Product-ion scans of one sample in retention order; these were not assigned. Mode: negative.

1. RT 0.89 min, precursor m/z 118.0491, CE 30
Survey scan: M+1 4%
72.007 ... 5751
74.023 ... 9999
118.049 ... 2688

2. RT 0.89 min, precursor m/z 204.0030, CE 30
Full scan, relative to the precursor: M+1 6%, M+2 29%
102.054 ... 1261
128.033 ... 1950
146.044 ... 9999
147.048 ... 451
168.026 ... 1894

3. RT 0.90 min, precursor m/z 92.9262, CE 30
92.926 ... 9999

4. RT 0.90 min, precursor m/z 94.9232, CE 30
69.956 ... 79
69.959 ... 87
74.933 ... 71
94.923 ... 9999

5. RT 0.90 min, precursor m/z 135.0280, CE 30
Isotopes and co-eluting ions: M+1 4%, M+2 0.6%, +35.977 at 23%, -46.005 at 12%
59.012 ... 833
72.991 ... 920
75.007 ... 9999
117.018 ... 782
135.028 ... 5092

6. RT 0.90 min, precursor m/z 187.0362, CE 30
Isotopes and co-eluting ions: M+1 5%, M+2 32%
69.999 ... 1721
70.002 ... 1167
74.023 ... 1304
78.957 ... 5449
98.972 ... 1279
105.132 ... 954
125.095 ... 9999
128.033 ... 958

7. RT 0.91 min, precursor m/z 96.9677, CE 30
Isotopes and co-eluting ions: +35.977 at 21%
78.957 ... 9999
96.968 ... 1811

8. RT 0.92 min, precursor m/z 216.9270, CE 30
78.957 ... 3337
96.920 ... 897
96.968 ... 9999
198.916 ... 1457

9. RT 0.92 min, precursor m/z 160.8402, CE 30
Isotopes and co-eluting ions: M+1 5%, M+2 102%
92.926 ... 255
104.033 ... 100
160.840 ... 9999

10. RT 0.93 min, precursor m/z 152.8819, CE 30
78.957 ... 4063
92.926 ... 4969
94.923 ... 9999
96.968 ... 624

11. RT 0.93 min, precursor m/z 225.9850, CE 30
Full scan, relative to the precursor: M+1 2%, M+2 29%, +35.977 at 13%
168.026 ... 9999
169.030 ... 433
225.985 ... 2134

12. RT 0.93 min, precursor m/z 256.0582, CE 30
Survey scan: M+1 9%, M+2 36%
59.012 ... 2467
69.010 ... 581
69.014 ... 301
78.957 ... 1910
89.023 ... 1119
92.926 ... 279
100.039 ... 1764
101.022 ... 2057
119.033 ... 4855
124.005 ... 1260
136.916 ... 1274
166.016 ... 355
220.082 ... 873
256.058 ... 9999

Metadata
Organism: Homo sapiens
Study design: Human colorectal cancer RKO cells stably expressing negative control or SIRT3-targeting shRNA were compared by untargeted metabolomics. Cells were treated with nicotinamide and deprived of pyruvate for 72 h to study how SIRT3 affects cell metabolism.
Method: negative mode, HSS T3 reversed phase
Treatment: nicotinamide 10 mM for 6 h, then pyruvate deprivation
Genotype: SIRT3 knockdown (shSIRT3)
Time: 72 h pyruvate deprivation
Material: colorectal cancer cells
Strain: RKO
Project: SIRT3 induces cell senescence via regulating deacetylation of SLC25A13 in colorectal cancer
